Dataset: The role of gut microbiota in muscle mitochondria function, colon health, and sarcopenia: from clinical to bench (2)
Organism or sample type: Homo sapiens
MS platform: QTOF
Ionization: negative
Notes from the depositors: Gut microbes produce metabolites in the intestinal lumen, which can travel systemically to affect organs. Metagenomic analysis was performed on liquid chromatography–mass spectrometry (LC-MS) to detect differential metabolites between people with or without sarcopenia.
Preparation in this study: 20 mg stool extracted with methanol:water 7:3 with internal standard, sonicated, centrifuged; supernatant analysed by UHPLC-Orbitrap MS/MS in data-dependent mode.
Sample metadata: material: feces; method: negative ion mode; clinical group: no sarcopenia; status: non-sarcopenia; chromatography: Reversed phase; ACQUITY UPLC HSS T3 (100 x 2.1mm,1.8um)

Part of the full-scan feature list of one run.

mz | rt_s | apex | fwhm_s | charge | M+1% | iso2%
257.924 | 777 | 3.1e2 | 5 | - | - | -
245.865 | 778 | 4.9e2 | 11 | - | - | -
305.797 | 778 | 4.7e2 | 38 | - | - | -
180.831 | 779 | 4.2e2 | 23 | - | - | -
181.938 | 780 | 3.1e2 | 4 | - | - | -
157.863 | 781 | 3.6e2 | 8 | - | - | -
172.881 | 782 | 2.7e2 | 2 | - | - | -
514.892 | 783 | 2.9e2 | 4 | - | - | -
222.953 | 783 | 3.3e2 | 6 | - | - | -
226.824 | 784 | 3.2e2 | 17 | - | - | -
113.989 | 784 | 3.1e2 | 4 | - | - | -
145.863 | 785 | 2.7e2 | 5 | - | - | -
983.988 | 785 | 2.5e2 | 2 | - | - | -
1036.992 | 786 | 2.5e2 | 9 | - | - | -
172.881 | 786 | 2.6e2 | 2 | - | - | -
124.891 | 786 | 2.6e2 | 3 | - | - | -
223.822 | 787 | 3.7e2 | 12 | - | - | -
255.232 | 787 | 3.1e2 | 3 | - | - | -
141.017 | 788 | 3.2e2 | 7 | - | - | -
200.945 | 788 | 3.0e2 | 4 | - | - | -
180.831 | 788 | 3.3e2 | 3 | - | - | -
198.907 | 790 | 3.2e2 | 8 | - | - | -
181.937 | 790 | 3.5e2 | 19 | - | - | -
393.893 | 790 | 2.9e2 | 5 | - | - | -
198.808 | 790 | 2.5e2 | 3 | - | - | -
1036.995 | 791 | 2.4e2 | 3 | - | - | -
183.877 | 792 | 3.4e2 | 13 | - | - | -
186.883 | 793 | 3.6e2 | 5 | - | - | -
255.232 | 793 | 3.4e2 | 11 | - | - | -
178.962 | 794 | 3.8e2 | 3 | - | - | -
221.825 | 796 | 5.3e2 | 4 | - | - | -
214.880 | 796 | 3.5e2 | 12 | - | - | -
257.819 | 797 | 3.8e2 | 41 | - | - | -
255.821 | 798 | 3.7e2 | 49 | - | - | -
200.945 | 798 | 2.7e2 | 5 | - | - | -
172.880 | 798 | 3.6e2 | 4 | - | - | -
185.876 | 801 | 3.8e2 | 35 | - | - | -
983.991 | 801 | 3.1e2 | 4 | - | - | -
87.926 | 801 | 2.7e2 | 3 | - | - | -
81.954 | 802 | 3.2e2 | 3 | - | - | -
203.858 | 803 | 3.3e2 | 20 | - | - | -
119.947 | 805 | 3.4e2 | 12 | - | - | -
267.937 | 805 | 3.0e2 | 3 | - | - | -
157.863 | 805 | 2.8e2 | 3 | - | - | -
255.232 | 806 | 2.5e2 | 4 | - | - | -
59.015 | 808 | 3.9e2 | 15 | - | - | -
981.016 | 808 | 3.3e2 | 30 | - | - | -
195.906 | 809 | 3.6e2 | 30 | - | - | -
183.877 | 809 | 3.4e2 | 10 | - | - | -
119.947 | 809 | 3.4e2 | 3 | - | - | -
204.864 | 809 | 2.9e2 | 6 | - | - | -
270.828 | 809 | 2.8e2 | 5 | - | - | -
305.797 | 810 | 3.3e2 | 4 | - | - | -
194.956 | 810 | 3.0e2 | 6 | - | - | -
200.946 | 811 | 2.7e2 | 4 | - | - | -
146.939 | 812 | 3.6e2 | 28 | - | - | -
139.873 | 813 | 2.6e2 | 4 | - | - | -
981.016 | 815 | 3.0e2 | 3 | - | - | -
267.939 | 816 | 2.9e2 | 4 | - | - | -
247.866 | 816 | 2.4e2 | 3 | - | - | -
292.896 | 817 | 3.3e2 | 4 | - | - | -
87.926 | 818 | 3.4e2 | 8 | - | - | -
168.914 | 818 | 2.6e2 | 5 | - | - | -
276.928 | 819 | 2.8e2 | 6 | - | - | -
217.861 | 819 | 2.6e2 | 5 | - | - | -
192.932 | 819 | 2.9e2 | 4 | - | - | -
183.878 | 819 | 2.8e2 | 3 | - | - | -
194.956 | 819 | 2.7e2 | 5 | - | - | -
117.929 | 820 | 3.6e2 | 4 | - | - | -
255.232 | 820 | 3.5e2 | 22 | - | - | -
193.816 | 821 | 3.3e2 | 11 | - | - | -
204.864 | 822 | 2.5e2 | 4 | - | - | -
273.826 | 823 | 3.0e2 | 4 | - | - | -
393.891 | 824 | 3.6e2 | 3 | - | - | -
181.938 | 824 | 3.0e2 | 5 | - | - | -
223.822 | 824 | 2.7e2 | 12 | - | - | -
149.917 | 825 | 3.0e2 | 5 | - | - | -
168.913 | 825 | 2.6e2 | 4 | - | - | -
87.926 | 826 | 3.2e2 | 7 | - | - | -
119.037 | 826 | 2.8e2 | 5 | - | - | -
172.881 | 827 | 2.7e2 | 3 | - | - | -
192.933 | 829 | 2.9e2 | 5 | - | - | -
217.860 | 829 | 3.0e2 | 8 | - | - | -
223.821 | 830 | 3.3e2 | 3 | - | - | -
149.918 | 830 | 3.2e2 | 4 | - | - | -
181.938 | 830 | 2.7e2 | 6 | - | - | -
194.956 | 830 | 3.2e2 | 11 | - | - | -
245.864 | 831 | 5.0e2 | 5 | - | - | -
143.991 | 833 | 3.4e2 | 10 | - | - | -
273.827 | 833 | 2.9e2 | 3 | - | - | -
184.883 | 834 | 4.3e2 | 3 | - | - | -
59.015 | 834 | 3.1e2 | 11 | - | - | -
